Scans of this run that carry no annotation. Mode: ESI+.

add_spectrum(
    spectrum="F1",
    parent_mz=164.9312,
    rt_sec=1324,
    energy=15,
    peaks=[(120.9787, 100), (150.0231, 100), (125.0717, 87), (142.0768, 72), (109.0748, 69), (122.0562, 56), (149.0442, 41), (137.0179, 36)]
)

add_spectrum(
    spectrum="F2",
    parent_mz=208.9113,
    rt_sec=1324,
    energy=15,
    peaks=[(132.9036, 100), (149.9101, 70), (150.9135, 53), (186.9648, 46), (202.8531, 42), (170.9151, 41), (191.9385, 36), (170.1578, 36), (122.9472, 33), (152.9035, 31)]
)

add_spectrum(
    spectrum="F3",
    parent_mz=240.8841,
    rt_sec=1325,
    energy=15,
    peaks=[(191.1906, 100), (206.9033, 96), (182.0993, 76), (164.9434, 69), (136.9050, 56), (158.0753, 56), (124.8371, 47), (122.9506, 44), (174.0299, 32), (210.0478, 32)]
)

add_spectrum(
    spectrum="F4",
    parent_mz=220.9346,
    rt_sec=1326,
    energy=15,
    peaks=[(155.9457, 100), (165.9160, 78), (166.0800, 69), (162.0665, 65), (116.9236, 60), (165.9090, 49), (205.1203, 46), (168.9731, 43), (132.9021, 43), (147.9164, 42)]
)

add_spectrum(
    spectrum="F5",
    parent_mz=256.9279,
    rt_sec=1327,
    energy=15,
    peaks=[(198.9303, 100), (180.9192, 52), (177.9819, 29), (200.9227, 29), (196.9052, 28), (190.8699, 28), (247.2000, 27), (153.9035, 26), (227.0861, 24), (120.9547, 24)]
)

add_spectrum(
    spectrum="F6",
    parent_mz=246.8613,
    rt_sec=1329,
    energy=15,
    peaks=[(160.9092, 100), (148.1141, 30), (144.9153, 30), (156.8863, 28), (144.9197, 23), (198.9337, 19), (128.8947, 17), (221.0883, 16), (112.8993, 15), (170.9014, 15)]
)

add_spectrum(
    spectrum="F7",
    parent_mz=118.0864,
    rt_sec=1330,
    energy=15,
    peaks=[(118.0881, 100), (107.1865, 77), (102.0106, 71), (113.2175, 42)]
)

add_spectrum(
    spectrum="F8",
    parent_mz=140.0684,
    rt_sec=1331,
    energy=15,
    peaks=[(110.9352, 100), (100.9552, 15), (100.9350, 12)]
)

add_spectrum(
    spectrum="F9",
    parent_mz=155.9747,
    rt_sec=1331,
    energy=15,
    peaks=[(118.9262, 100), (113.9654, 97), (114.9474, 47), (128.0594, 43), (153.0342, 43)]
)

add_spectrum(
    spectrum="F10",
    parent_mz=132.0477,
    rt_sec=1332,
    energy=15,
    peaks=[(113.9635, 100), (113.6668, 87), (113.9672, 79), (132.0468, 52)]
)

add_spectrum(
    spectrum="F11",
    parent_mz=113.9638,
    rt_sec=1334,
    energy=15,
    peaks=[(104.5686, 100)]
)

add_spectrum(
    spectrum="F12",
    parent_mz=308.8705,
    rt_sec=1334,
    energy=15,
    peaks=[(209.8704, 100), (222.9189, 36), (250.9115, 31), (227.8776, 28), (294.6900, 25), (210.8818, 24), (227.8880, 23), (135.9061, 23), (122.9708, 22), (122.9489, 21)]
)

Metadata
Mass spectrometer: Waters SYNAPT G2-S
